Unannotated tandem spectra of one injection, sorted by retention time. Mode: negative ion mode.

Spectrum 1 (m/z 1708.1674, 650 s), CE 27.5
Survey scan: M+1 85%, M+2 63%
140.9647:407 156.4326:525 167.6940:471 197.0316:557 534.0630:750 985.2723:999 994.9879:808

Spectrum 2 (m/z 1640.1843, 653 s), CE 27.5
119.7048:35 149.0390:42 161.8960:41 162.6633:41 193.0017:45 198.2010:46 210.3132:45 229.4274:53 249.2754:56 255.2334:151 279.2336:260 281.2486:769 282.2522:163 283.2640:455 284.2682:78 300.3342:52 303.2325:999 304.2360:252 307.2647:316 308.2678:102 317.8071:56 500.1176:69 508.3437:180 590.0372:62 770.5735:225 771.5803:166 794.5718:298 795.5757:218 860.4810:67 1414.9974:80

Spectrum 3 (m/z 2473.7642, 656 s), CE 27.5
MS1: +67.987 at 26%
224.0700:24 259.2434:75 259.2676:13 283.2326:18 283.2643:439 284.2685:36 303.2330:999 304.2380:68 392.5701:11 476.4319:12 490.3314:27 508.3408:137 552.7057:12 624.3622:12 629.4692:13 794.5717:457 795.5797:90 815.7573:13 1526.0317:18

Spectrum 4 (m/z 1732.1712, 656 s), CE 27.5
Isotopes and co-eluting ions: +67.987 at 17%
150.5654:93 185.1685:103 190.8919:83 196.0769:105 211.1201:102 267.0606:134 283.2648:640 303.2326:999 304.2365:262 337.2031:138 548.0488:132 640.2698:141 769.3179:135 794.5719:289 1328.0649:161

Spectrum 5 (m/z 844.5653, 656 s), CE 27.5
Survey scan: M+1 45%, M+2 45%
88.0768:26 91.9739:123 168.0439:59 259.2430:54 279.2340:38 281.2495:46 283.2647:511 303.2332:999 307.2631:55 388.0161:31 508.3395:51 779.9482:49 794.5750:42

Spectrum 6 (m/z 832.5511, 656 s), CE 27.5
91.9725:305 91.9784:197 113.0837:102 142.8910:110 157.8524:98 229.1961:119 255.2322:233 256.2365:215 257.2396:120 274.7230:133 279.2332:197 280.2360:469 281.2498:999 282.2523:713 283.2467:448 307.2650:662 308.2674:734 309.2705:303 327.2333:900 359.7094:102 522.3223:203 772.5823:265

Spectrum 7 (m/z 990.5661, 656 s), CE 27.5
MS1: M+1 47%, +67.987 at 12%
77.9523:51 91.9756:575 108.8801:55 112.9871:999 262.1368:58 285.1251:61 422.9209:68 506.2162:57 653.7271:71 707.5098:73 927.0226:73 952.1058:73

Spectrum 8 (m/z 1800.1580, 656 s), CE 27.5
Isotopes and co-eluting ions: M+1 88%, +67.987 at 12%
209.6254:602 232.5234:585 295.2628:718 318.2611:737 364.0011:844 385.5899:635 685.0350:796 701.6114:999 1077.7736:875

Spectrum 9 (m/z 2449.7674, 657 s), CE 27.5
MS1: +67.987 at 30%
185.3416:149 187.7191:128 198.9162:192 199.3600:137 204.3039:158 230.2202:149 247.3767:167 255.2341:236 281.2505:281 283.2640:277 303.2332:999 325.5458:212 402.4842:167 434.5732:193 615.6503:207 770.5848:317 794.5801:602 1697.9828:238 1747.6818:260

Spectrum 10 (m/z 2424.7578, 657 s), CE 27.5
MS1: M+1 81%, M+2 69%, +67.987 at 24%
199.0712:136 255.2325:264 281.2495:470 283.2638:283 302.9815:145 303.2328:999 393.2368:174 744.5534:228 794.5784:416 1162.9167:205 2204.3440:242 2422.4148:270

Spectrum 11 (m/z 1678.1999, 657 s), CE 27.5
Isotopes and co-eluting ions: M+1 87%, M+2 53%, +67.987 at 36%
169.5186:150 201.9178:178 224.0680:227 246.9940:202 266.3024:198 283.2653:417 303.2322:999 461.0341:209 597.8805:249 733.3916:216 735.1022:212 761.8347:300 794.5764:280 1369.0372:312

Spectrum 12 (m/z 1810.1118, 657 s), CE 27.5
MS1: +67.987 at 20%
146.9397:722 162.9595:597 184.2063:624 190.9285:696 386.4390:627 417.4733:625 728.1766:748 870.3375:882 944.0728:909 1133.0386:881 1782.1021:999

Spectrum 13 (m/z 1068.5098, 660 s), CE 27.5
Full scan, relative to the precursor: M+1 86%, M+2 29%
91.9722:354 91.9771:999 121.1229:409 146.9395:517 306.7098:395 413.9505:379 561.5297:426

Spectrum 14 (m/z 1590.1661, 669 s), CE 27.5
112.3209:165 130.5821:151 140.5573:162 171.8494:190 180.8449:196 210.3562:180 279.2332:999 281.2500:657 282.2530:281 283.2662:331 381.7751:264 508.7744:285 852.0665:279 1502.8077:333

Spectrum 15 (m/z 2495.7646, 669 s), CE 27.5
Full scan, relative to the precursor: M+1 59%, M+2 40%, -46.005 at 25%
179.3829:643 186.2813:609 238.1175:656 434.8354:876 478.1337:820 562.5349:957 562.8588:939 656.3453:999

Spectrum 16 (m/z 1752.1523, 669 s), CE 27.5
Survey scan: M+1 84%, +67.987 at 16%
156.6984:473 184.0355:677 193.0577:574 224.8921:587 258.2960:662 333.4220:719 333.6288:702 403.9748:710 479.2437:878 941.7434:999

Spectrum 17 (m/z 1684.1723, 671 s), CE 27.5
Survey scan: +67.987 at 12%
128.1397:78 142.6480:72 150.7173:82 197.7216:103 232.9656:97 266.1554:101 279.2335:999 280.2367:171 283.2635:369 305.0295:98 327.1468:107 347.9373:109 453.3214:113 457.3949:112 493.9258:102 515.4454:146 770.5735:292 771.5791:192 1282.5787:135

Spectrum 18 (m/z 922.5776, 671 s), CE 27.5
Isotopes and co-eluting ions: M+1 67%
91.9730:776 91.9792:231 112.9870:999 124.1486:131 281.0967:122 365.0405:145 512.3663:153 744.2571:154 777.8734:138

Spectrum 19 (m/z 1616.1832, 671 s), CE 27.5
168.0443:19 224.0694:16 279.2331:999 283.2643:328 490.3319:13 508.3410:66 770.5710:346

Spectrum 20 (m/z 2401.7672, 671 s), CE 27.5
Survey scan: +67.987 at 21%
168.0436:19 224.0700:12 279.2332:999 280.2367:66 283.2644:318 284.2678:22 490.3316:15 508.3402:66 770.5716:470 771.5772:96

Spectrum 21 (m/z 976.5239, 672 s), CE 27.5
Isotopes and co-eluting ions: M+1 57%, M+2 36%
74.8821:239 91.9758:999 100.1223:217 102.9501:300 137.1654:304 146.9399:748 163.0219:234 171.8754:261 211.9233:284 310.3204:265 701.4274:299

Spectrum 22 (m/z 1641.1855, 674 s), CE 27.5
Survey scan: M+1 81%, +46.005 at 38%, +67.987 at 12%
154.3056:44 168.0436:52 184.4095:45 216.2750:46 259.2448:59 277.3221:56 279.2329:999 280.2362:305 283.2641:720 284.2682:137 296.0532:63 303.2325:862 304.2371:236 368.8360:65 451.9361:53 509.3408:58 553.4557:67 770.5749:274 771.5766:243 794.5690:125 795.5697:153 1070.2938:74 1314.6887:85

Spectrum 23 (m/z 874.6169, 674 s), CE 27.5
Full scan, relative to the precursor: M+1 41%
69.9785:26 89.0251:999 91.9765:101 169.0565:31 279.2335:208 283.2646:58 476.8399:37 484.8182:32

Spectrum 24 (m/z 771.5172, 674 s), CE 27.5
78.9593:23 91.9741:25 168.0443:45 224.0689:29 279.2328:999 280.2361:684 283.2318:11 283.2641:370 284.2675:242 508.3416:13 509.3442:24

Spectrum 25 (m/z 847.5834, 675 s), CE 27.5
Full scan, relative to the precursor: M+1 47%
61.9882:999 91.9758:328 96.8947:69 151.1598:71 248.1342:76 279.2325:170 280.2367:155 332.0724:70 348.9867:82 613.8111:76 830.8875:96

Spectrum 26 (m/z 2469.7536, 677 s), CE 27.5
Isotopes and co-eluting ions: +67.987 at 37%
172.7539:100 220.2031:105 279.2326:999 283.2641:283 460.6030:135 594.2211:166 679.1479:151 770.5726:490 1069.3451:195 1082.0486:170 1714.0460:189 1983.5874:193

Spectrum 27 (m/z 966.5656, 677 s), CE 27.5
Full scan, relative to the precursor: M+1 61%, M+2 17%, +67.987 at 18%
91.9758:430 105.0447:41 106.9092:40 112.9870:999 136.9035:43 148.1070:47 259.9636:45 351.9749:45 376.3567:48 399.2878:44 466.7781:52 508.2652:49 905.7925:48

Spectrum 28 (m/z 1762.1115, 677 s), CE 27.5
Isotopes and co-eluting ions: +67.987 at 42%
128.3204:487 146.8575:475 151.6044:484 336.8949:705 360.7727:751 544.2429:999 662.5999:971 662.7289:937

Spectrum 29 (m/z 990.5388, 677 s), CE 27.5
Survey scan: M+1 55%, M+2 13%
91.9770:999 231.9260:211 240.1191:244 240.1451:222 251.8134:250 469.1200:257 590.1390:304

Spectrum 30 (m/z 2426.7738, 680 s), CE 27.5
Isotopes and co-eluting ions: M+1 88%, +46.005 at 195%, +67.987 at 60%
170.3079:222 223.9167:256 233.4941:250 267.1501:250 276.8047:277 279.2332:999 296.0528:306 303.2340:502 321.1326:300 543.1406:395 770.5681:561 918.1723:376 1253.5306:430 2120.6733:424

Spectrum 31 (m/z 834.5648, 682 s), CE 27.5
91.9720:96 91.9785:111 114.0619:21 140.0133:58 193.1016:20 196.0387:30 259.2433:83 279.2335:93 280.2353:180 281.2399:131 282.2421:36 283.2652:477 284.2664:53 285.2706:46 303.2329:999 303.2611:13 327.2323:79 464.9636:28 480.3104:67 710.4173:22 766.5379:48

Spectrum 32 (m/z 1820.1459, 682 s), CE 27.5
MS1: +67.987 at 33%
129.2965:457 133.6022:421 133.9150:493 178.9530:763 240.5235:632 242.0953:685 257.9724:597 259.5677:624 331.3008:692 349.3534:643 497.8522:682 583.0174:756 640.6403:999 1123.7339:939

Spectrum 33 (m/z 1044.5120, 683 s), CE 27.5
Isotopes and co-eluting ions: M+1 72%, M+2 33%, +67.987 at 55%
88.8745:176 91.9749:999 102.9495:182 146.9402:489 190.9291:378 368.3386:202 384.7524:249 838.7780:213

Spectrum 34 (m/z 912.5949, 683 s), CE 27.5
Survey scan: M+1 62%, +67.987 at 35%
68.0415:195 91.9715:340 91.9777:666 127.0023:999 151.9025:208 284.8655:214 359.4336:238

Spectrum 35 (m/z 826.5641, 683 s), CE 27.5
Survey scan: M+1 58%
73.9797:154 84.0099:148 91.9774:534 104.8654:144 251.2380:145 255.2338:281 293.9942:159 303.2330:999 305.2486:483 568.9570:175 668.6556:180

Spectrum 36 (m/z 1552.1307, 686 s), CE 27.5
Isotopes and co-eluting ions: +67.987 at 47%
138.3878:31 140.0123:40 164.9016:51 190.7307:42 197.4937:39 257.2501:49 283.2646:398 283.8043:52 303.2328:999 480.3075:74 664.6537:66 766.5399:150

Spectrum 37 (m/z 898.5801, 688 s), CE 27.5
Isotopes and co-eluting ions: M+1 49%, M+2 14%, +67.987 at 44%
91.9768:53 112.9869:999 279.2334:33 656.3676:18 745.2671:12

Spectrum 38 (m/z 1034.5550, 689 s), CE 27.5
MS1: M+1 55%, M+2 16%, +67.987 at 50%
91.9744:132 112.9870:999 180.9740:55 255.0764:28 291.8963:36 394.0634:37 538.2407:30 759.6956:32 898.9800:33

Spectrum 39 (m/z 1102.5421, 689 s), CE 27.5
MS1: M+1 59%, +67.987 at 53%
86.1063:44 91.9767:195 112.9871:999 180.9736:202 205.1065:44 248.9595:51 733.2534:54

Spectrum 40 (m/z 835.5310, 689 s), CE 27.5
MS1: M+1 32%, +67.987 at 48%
91.9740:583 283.2641:589 284.2684:316 303.2319:999 304.2358:906 454.4606:143 732.7883:141

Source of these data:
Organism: Mus musculus
Instrument: Thermo Q Exactive Orbitrap
Study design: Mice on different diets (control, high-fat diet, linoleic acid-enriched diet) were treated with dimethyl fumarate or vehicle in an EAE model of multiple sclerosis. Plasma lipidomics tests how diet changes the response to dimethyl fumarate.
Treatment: dimethyl fumarate
Medium: high-fat diet
Material: blood plasma
Sample: diet: HFD
Data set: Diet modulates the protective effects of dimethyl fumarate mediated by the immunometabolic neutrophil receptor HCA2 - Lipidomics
